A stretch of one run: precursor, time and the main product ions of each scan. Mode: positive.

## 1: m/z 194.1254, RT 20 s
58.067 8 / 73.060 8 / 110.071 8 / 118.096 8 / 131.957 8
132.993 8 / 133.971 8 / 135.036 8 / 135.044 15 / 136.087 8
177.072 8 / 177.117 8 / 177.132 8 / 184.114 8 / 194.122 100

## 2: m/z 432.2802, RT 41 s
87.047 4 / 105.071 4 / 265.176 4 / 415.227 13 / 415.245 43
415.250 43 / 415.256 30 / 432.276 61 / 432.282 100

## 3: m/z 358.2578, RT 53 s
59.062 5 / 256.962 9 / 297.989 9 / 298.956 9 / 341.079 29
341.090 43 / 341.095 38 / 341.145 9 / 358.254 67 / 358.259 100

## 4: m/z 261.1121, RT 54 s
55.057 7 / 172.945 7 / 173.092 7 / 175.141 7 / 187.148 7
200.973 15 / 261.112 100

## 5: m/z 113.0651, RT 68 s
56.061 20 / 58.077 20 / 58.085 20 / 69.038 20 / 69.047 20
71.062 20 / 72.047 20 / 85.001 39 / 86.038 20 / 113.061 100

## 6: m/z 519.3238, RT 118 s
104.110 4 / 460.210 4 / 501.401 9 / 519.320 100 / 519.330 77

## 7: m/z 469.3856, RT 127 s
291.243 14 / 309.237 14 / 367.353 9 / 367.358 14 / 397.356 9
415.344 14 / 415.349 27 / 415.361 14 / 415.367 23 / 433.359 32
433.367 32 / 433.376 32 / 451.372 9 / 469.381 100

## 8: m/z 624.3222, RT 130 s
221.079 15 / 542.324 29 / 542.340 29 / 624.318 100

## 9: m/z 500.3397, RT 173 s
86.096 3 / 105.109 3 / 107.106 3 / 179.110 3 / 185.076 3
186.071 3 / 235.877 3 / 325.246 3 / 343.071 3 / 357.011 3
442.340 3 / 456.296 3 / 465.389 3 / 474.172 3 / 481.330 3
482.335 10 / 498.807 7 / 500.333 55 / 500.339 100

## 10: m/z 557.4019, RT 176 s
498.340 19 / 499.334 31 / 499.344 62 / 499.356 56 / 499.366 44
526.301 19 / 527.299 25 / 557.397 75 / 557.407 100

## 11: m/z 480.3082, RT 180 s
88.119 7 / 339.278 20 / 339.286 73 / 339.294 67 / 339.299 33
480.307 100

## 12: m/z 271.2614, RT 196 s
57.081 4 / 59.065 4 / 83.084 9 / 139.085 4 / 159.141 4
170.087 9 / 271.264 100

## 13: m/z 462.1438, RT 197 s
341.014 20 / 429.087 40 / 429.102 40 / 445.105 45 / 445.114 65
445.123 100 / 462.146 85

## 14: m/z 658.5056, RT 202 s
374.868 5 / 379.249 5 / 497.379 5 / 504.345 5 / 529.190 5
538.796 5 / 552.851 5 / 580.414 5 / 596.778 5 / 597.458 5
598.152 5 / 599.255 5 / 600.376 5 / 658.498 50 / 658.512 100

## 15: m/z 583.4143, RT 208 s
431.293 7 / 443.279 7 / 443.309 7 / 523.217 7 / 565.378 7
565.388 14 / 565.398 14 / 565.418 11 / 566.433 7 / 583.409 100
583.419 78

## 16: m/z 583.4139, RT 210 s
125.094 8 / 491.347 8 / 538.985 4 / 541.277 4 / 543.169 4
565.361 4 / 565.388 16 / 565.405 12 / 565.412 12 / 565.428 8
566.427 4 / 583.409 100 / 583.416 88

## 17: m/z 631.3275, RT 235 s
335.220 5 / 546.344 30 / 546.351 15 / 631.323 100

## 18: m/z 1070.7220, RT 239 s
947.258 2 / 1070.722 100 / 1070.736 62

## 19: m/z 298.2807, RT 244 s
164.149 11 / 248.239 22 / 248.245 28 / 256.965 11 / 265.263 5
266.244 5 / 266.251 28 / 266.256 28 / 298.277 61 / 298.284 100

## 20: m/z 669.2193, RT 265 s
59.059 4 / 59.063 14 / 669.214 87 / 669.228 100

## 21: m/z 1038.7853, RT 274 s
550.400 5 / 775.458 5 / 932.960 5 / 935.076 5 / 938.708 5
945.856 5 / 947.599 5 / 953.057 5 / 956.820 5 / 976.756 5
1038.771 100 / 1038.780 78 / 1038.793 88

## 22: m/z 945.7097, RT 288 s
130.157 5 / 140.075 5 / 273.250 5 / 548.874 5 / 739.935 5
761.743 5 / 763.780 5 / 766.387 5 / 775.342 5 / 795.776 5
809.324 5 / 821.059 5 / 825.770 5 / 832.646 5 / 842.591 5
861.994 5 / 873.790 5 / 883.615 5 / 945.698 60 / 945.706 100
945.715 55

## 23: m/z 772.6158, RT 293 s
666.829 5 / 666.931 5 / 668.826 5 / 669.316 5 / 684.878 5
770.243 5 / 770.925 5 / 772.609 80 / 772.617 100

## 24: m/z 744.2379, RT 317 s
59.063 13 / 744.231 91 / 744.239 100

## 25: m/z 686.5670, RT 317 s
154.203 4 / 686.563 71 / 686.570 100

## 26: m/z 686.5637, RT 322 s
134.092 4 / 391.276 8 / 686.562 65 / 686.569 100

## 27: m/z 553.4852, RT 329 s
536.436 12 / 536.449 19 / 536.456 43 / 536.466 25 / 536.476 19
553.491 100

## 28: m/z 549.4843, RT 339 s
540.896 17 / 549.476 83 / 549.483 100

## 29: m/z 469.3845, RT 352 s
59.074 5 / 132.144 5 / 174.116 5 / 304.968 5 / 327.200 5
357.345 5 / 381.903 5 / 382.201 5 / 386.992 5 / 407.821 5
409.206 5 / 409.272 5 / 411.089 5 / 411.178 5 / 425.164 5
460.843 10 / 469.380 100 / 469.390 100

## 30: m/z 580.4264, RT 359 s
301.135 4 / 302.146 4 / 545.481 6 / 545.494 13 / 563.479 4
571.912 4 / 580.425 100

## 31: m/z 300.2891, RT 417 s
58.087 5 / 89.057 10 / 133.081 10 / 177.110 10 / 240.985 10
283.174 100 / 283.179 95 / 283.198 21 / 283.255 10 / 283.271 10
300.287 10

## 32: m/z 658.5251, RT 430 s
59.067 6 / 497.366 18 / 497.376 41 / 497.382 35 / 497.388 29
658.515 100 / 658.526 77

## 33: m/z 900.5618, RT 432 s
623.471 16 / 623.485 35 / 623.495 35 / 623.510 41 / 623.517 38
883.502 26 / 883.515 29 / 883.523 32 / 883.540 35 / 883.552 51
900.550 100 / 900.563 84

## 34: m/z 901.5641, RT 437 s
624.498 54 / 624.515 54 / 624.540 20 / 884.510 29 / 884.523 49
884.540 29 / 884.569 25 / 901.551 75 / 901.564 100

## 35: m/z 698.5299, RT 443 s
334.117 4 / 515.489 4 / 615.733 4 / 637.115 4 / 638.453 4
639.450 8 / 640.365 4 / 646.720 4 / 698.527 100

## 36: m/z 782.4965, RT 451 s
184.066 7 / 675.539 15 / 697.513 15 / 782.500 84 / 782.508 100

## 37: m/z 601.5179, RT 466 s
599.659 6 / 601.518 100 / 601.525 99

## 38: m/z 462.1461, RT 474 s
341.015 16 / 429.084 31 / 429.093 47 / 429.099 26 / 445.099 31
445.105 69 / 445.117 79 / 445.126 95 / 445.138 37 / 445.147 26
462.140 100 / 462.149 90

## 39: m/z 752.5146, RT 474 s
74.095 2 / 646.760 2 / 648.166 2 / 693.444 4 / 748.485 4
752.510 100 / 752.522 93

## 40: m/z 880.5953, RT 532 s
603.521 51 / 603.528 77 / 603.535 87 / 603.542 56 / 603.548 66
603.555 41 / 807.561 35 / 863.559 46 / 863.575 51 / 880.603 100

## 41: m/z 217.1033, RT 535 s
98.974 26 / 111.120 16 / 157.027 10 / 158.006 31 / 158.015 58
158.018 42 / 217.104 100

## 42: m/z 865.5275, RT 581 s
780.555 7 / 805.509 11 / 807.552 7 / 821.532 7 / 865.522 100
865.534 68

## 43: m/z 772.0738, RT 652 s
760.560 25 / 760.576 23 / 760.588 31 / 760.595 28 / 761.574 43
761.597 29 / 772.067 49 / 772.075 100

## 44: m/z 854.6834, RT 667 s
796.582 25 / 796.590 50 / 796.598 87 / 796.606 69 / 796.614 62
796.622 100 / 796.634 69 / 796.642 62 / 854.677 62 / 854.685 69
854.693 63

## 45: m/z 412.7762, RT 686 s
319.182 26 / 319.190 63 / 319.195 100 / 319.202 53 / 412.776 100

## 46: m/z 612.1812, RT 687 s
73.055 7 / 149.076 7 / 356.147 7 / 357.070 14 / 376.077 7
417.035 7 / 612.182 100 / 612.189 86

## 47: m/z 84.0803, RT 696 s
84.053 8 / 84.059 12 / 84.081 100 / 84.086 36

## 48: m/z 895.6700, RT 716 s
837.611 78 / 837.624 47 / 895.659 100 / 895.668 75

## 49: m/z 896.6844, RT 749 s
838.591 25 / 838.620 60 / 838.636 40 / 838.644 50 / 896.685 70
896.694 100

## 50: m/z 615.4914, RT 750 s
59.062 10 / 606.932 49 / 615.493 100 / 615.500 98

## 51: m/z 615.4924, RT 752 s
59.064 5 / 615.484 72 / 615.491 100

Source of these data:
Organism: Homo sapiens
Preparation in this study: Plasma lipid extraction; UPLC (ACQUITY H-Class) coupled to TripleTOF 5600 mass spectrometer.
Clinical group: cervical intraepithelial neoplasia grade 1
Material: plasma
Project: Comparable plasma lipid changes in patients with high-grade cervical intraepithelial neoplasia and patients with cervical cancer
MassIVE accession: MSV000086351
